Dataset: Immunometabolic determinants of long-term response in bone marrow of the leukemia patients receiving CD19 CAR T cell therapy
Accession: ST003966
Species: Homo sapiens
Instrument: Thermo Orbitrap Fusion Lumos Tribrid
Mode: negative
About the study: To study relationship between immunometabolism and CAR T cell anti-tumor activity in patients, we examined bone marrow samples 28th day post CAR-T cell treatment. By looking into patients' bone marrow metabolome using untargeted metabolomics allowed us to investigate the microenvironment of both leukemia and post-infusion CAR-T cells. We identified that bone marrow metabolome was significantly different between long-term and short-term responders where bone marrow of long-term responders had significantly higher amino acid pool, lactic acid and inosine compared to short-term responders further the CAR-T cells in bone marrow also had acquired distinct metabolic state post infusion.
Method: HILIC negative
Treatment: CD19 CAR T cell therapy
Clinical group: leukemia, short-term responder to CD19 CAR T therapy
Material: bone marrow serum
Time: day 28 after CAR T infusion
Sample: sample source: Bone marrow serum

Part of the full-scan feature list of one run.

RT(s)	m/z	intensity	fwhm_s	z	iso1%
376	150.890	9.1e4	13	-	-
376	329.153	8.5e4	6	-	-
376	179.841	7.7e4	7	-	-
376	221.852	7.5e4	21	-	-
376	204.825	7.4e4	10	-	-
376	136.888	7.4e4	7	-	-
376	297.153	7.0e4	42	-	-
376	255.066	6.8e4	3	-	-
376	238.913	6.7e4	11	-	-
376	181.838	6.6e4	6	-	-
376	170.833	4.0e5	22	-	-
376	172.830	2.2e5	23	-	-
376	156.866	7.3e4	13	-	-
376	118.900	6.5e4	14	-	-
377	327.099	7.3e5	3	1	19
377	262.039	2.5e5	3	-	-
377	213.113	2.1e5	3	-	-
377	137.987	1.5e5	5	-	-
377	443.156	1.4e5	2	-	-
377	213.017	7.9e4	9	-	-
377	134.898	7.0e5	13	-	-
377	293.176	6.1e5	42	1	18
377	164.839	3.1e5	10	-	-
377	253.083	3.0e5	3	-	-
377	136.895	2.3e5	12	-	-
377	265.947	2.3e5	27	-	-
377	173.004	2.2e5	7	-	-
377	134.891	2.0e5	10	-	-
377	108.902	2.0e5	24	-	-
377	311.169	1.7e5	41	-	-
377	166.835	1.5e5	10	-	-
377	220.971	1.3e5	9	-	-
377	110.899	1.3e5	20	-	-
377	169.834	1.1e5	21	-	-
377	174.829	1.0e5	7	-	-
377	371.105	1.0e5	9	-	-
377	135.898	9.5e4	14	-	-
377	242.176	9.2e4	9	-	-
377	167.837	9.2e4	21	-	-
377	167.046	9.1e4	3	-	-
